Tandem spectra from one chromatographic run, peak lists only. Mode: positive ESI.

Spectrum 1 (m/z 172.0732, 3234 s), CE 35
1. 130.9579:100
2. 154.0725:16
3. 143.8255:4
4. 126.0862:3
5. 89.9872:3
6. 149.0025:2
7. 89.0416:2

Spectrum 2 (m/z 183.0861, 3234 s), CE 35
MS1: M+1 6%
1. 164.9824:100
2. 147.0063:60
3. 128.9910:11
4. 141.9400:6
5. 110.9508:4
6. 69.0418:4
7. 98.9308:3

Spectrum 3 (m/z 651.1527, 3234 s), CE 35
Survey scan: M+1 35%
1. 271.1701:100
2. 519.1603:60
3. 433.1328:6
4. 565.2509:4
5. 475.2817:4

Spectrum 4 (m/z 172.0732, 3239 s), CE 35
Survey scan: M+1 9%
1. 130.9268:100
2. 153.9987:18
3. 144.0572:5
4. 126.0656:4
5. 130.0683:3
6. 88.9974:3

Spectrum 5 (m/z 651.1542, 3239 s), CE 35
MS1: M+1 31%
1. 271.0958:100
2. 519.2029:72
3. 565.2351:6
4. 433.2240:4
5. 403.2322:3
6. 633.3055:2

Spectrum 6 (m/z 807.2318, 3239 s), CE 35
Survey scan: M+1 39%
1. 519.2290:100
2. 271.0952:84
3. 520.2260:22
4. 433.1497:10
5. 272.1710:9
6. 559.4101:6
7. 475.2347:4
8. 789.2704:3
9. 721.1909:3
10. 501.2681:3
11. 434.2369:2

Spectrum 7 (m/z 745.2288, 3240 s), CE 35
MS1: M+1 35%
1. 271.0656:100
2. 433.1313:24
3. 272.0554:20
4. 583.2750:14
5. 727.3316:9
6. 434.2971:6
7. 584.3384:5
8. 728.4442:4
9. 597.4012:3
10. 565.2896:2
11. 313.1068:2

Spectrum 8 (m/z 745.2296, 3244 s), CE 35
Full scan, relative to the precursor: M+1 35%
1. 271.0846:100
2. 433.1178:21
3. 583.3168:12
4. 727.3779:8
5. 565.2176:4
6. 726.2462:3
7. 313.0815:2

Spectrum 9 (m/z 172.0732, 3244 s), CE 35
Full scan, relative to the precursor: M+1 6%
1. 130.9875:100
2. 154.0427:17
3. 126.1149:4
4. 148.8433:3
5. 89.0120:3
6. 144.0003:3
7. 155.0854:2

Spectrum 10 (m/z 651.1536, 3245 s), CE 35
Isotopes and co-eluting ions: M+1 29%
1. 271.0911:100
2. 519.2098:58
3. 433.1977:5
4. 565.1517:4
5. 403.3118:3
6. 475.1478:3

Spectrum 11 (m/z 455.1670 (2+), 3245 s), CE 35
1. 439.1557:100
2. 381.1499:67
3. 311.1374:35
4. 390.1048:33
5. 767.4050:23
6. 417.1610:22
7. 374.1602:19
8. 437.4772:19
9. 599.4564:18
10. 567.2258:9
11. 365.1702:8
12. 381.8159:8
13. 436.6356:7
14. 338.2412:6
15. 446.3037:6
16. 766.4000:6
17. 310.1896:5
18. 439.8758:5
19. 181.0763:5
20. 419.2999:4
21. 598.4030:4
22. 445.4385:4
23. 401.3216:4
24. 417.8799:4
25. 566.4520:4
26. 637.2869:4
27. 469.5034:4
28. 601.3182:3
29. 407.9221:3
30. 600.5149:3
31. 430.1754:3
32. 631.4990:3
33. 433.3036:3
34. 390.9324:3
35. 275.2744:3
36. 143.0388:2

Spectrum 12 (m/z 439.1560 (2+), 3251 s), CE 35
1. 374.0869:100
2. 365.1197:97
3. 311.1472:66
4. 430.1796:39
5. 567.2907:37
6. 401.3031:30
7. 421.4440:25
8. 569.3392:15
9. 365.8290:15
10. 310.2526:13
11. 374.8774:11
12. 322.0051:10
13. 566.5458:9
14. 429.5696:9
15. 420.3669:9
16. 747.3994:8
17. 419.2672:8
18. 309.2510:8
19. 568.2791:7
20. 257.2055:6
21. 400.5665:6
22. 599.4315:6
23. 131.0411:6
24. 355.1008:5
25. 335.1939:5
26. 181.0211:5
27. 617.3063:4
28. 367.1410:4
29. 455.2433:4
30. 417.2383:4
31. 407.3309:4
32. 291.3323:4
33. 292.6433:3
34. 293.2742:3
35. 275.2212:3
36. 289.2572:3

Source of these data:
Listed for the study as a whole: Petroselinum crispum, blank sample
MS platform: LTQ-FT (Thermo Fisher Scientific)
Sample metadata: cultivar: Paramount; tissue: root; organism: Petroselinum crispum; treatment: cultivation shelf grown, 15N labeled
Title: LC-MS analysis of parsley
Repository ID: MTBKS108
